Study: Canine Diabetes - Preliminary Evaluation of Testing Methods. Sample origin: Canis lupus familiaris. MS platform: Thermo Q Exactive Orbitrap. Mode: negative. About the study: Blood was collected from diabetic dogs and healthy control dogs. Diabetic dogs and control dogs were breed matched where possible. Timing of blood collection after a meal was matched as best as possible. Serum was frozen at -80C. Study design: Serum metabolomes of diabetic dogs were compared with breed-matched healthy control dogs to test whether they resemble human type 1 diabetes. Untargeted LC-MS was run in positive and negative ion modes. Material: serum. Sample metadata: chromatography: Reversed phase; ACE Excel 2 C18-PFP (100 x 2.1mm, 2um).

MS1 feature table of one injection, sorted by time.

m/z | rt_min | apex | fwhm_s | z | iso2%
239.0784 | 6.52 | 4.5e4 | 3 | - | -
232.0286 | 6.53 | 4.1e4 | 3 | - | -
86.0244 | 6.56 | 7.8e4 | 84 | - | -
205.0718 | 6.56 | 6.2e4 | 3 | - | -
92.0250 | 6.58 | 2.1e5 | 30 | - | -
96.0088 | 6.58 | 1.0e5 | 86 | - | -
283.0683 | 6.58 | 8.0e4 | 3 | - | -
161.0819 | 6.58 | 5.3e4 | 4 | - | -
303.0834 | 6.59 | 1.2e5 | 3 | - | -
183.0411 | 6.60 | 4.0e4 | 68 | - | -
258.0445 | 6.62 | 1.4e5 | 3 | - | -
188.0928 | 6.62 | 6.3e4 | 4 | - | -
99.0085 | 6.62 | 5.0e4 | 72 | - | -
89.0750 | 6.62 | 3.9e4 | 9 | - | -
88.8992 | 6.62 | 3.6e4 | 5 | - | -
286.0908 | 6.63 | 3.3e5 | 3 | - | -
308.0987 | 6.63 | 3.2e5 | 3 | - | -
254.0799 | 6.63 | 1.5e5 | 3 | - | -
169.0982 | 6.63 | 1.1e5 | 3 | - | -
142.0873 | 6.63 | 9.0e4 | 3 | - | -
348.0608 | 6.63 | 6.5e4 | 3 | - | -
203.0019 | 6.65 | 1.5e5 | 4 | - | -
188.0564 | 6.65 | 6.0e4 | 6 | - | -
219.0774 | 6.66 | 2.0e5 | 3 | - | -
98.0245 | 6.66 | 2.0e5 | 96 | - | -
100.0401 | 6.66 | 3.7e4 | 79 | - | -
112.0151 | 6.66 | 3.5e4 | 101 | - | -
149.0279 | 6.67 | 1.2e5 | 4 | - | -
129.0307 | 6.67 | 9.3e4 | 81 | - | -
153.0306 | 6.67 | 8.9e4 | 77 | - | -
250.9689 | 6.69 | 1.2e5 | 4 | - | -
281.0890 | 6.69 | 8.1e4 | 3 | - | -
289.0864 | 6.69 | 7.6e4 | 6 | - | -
246.0075 | 6.70 | 4.3e4 | 3 | - | -
129.0195 | 6.72 | 6.4e4 | 6 | - | -
248.9896 | 6.73 | 4.6e5 | 4 | 1 | -
99.0197 | 6.73 | 1.4e5 | 90 | - | -
296.1000 | 6.73 | 7.7e4 | 5 | - | -
149.0467 | 6.73 | 6.0e4 | 3 | - | -
159.0410 | 6.73 | 3.8e4 | 87 | - | -
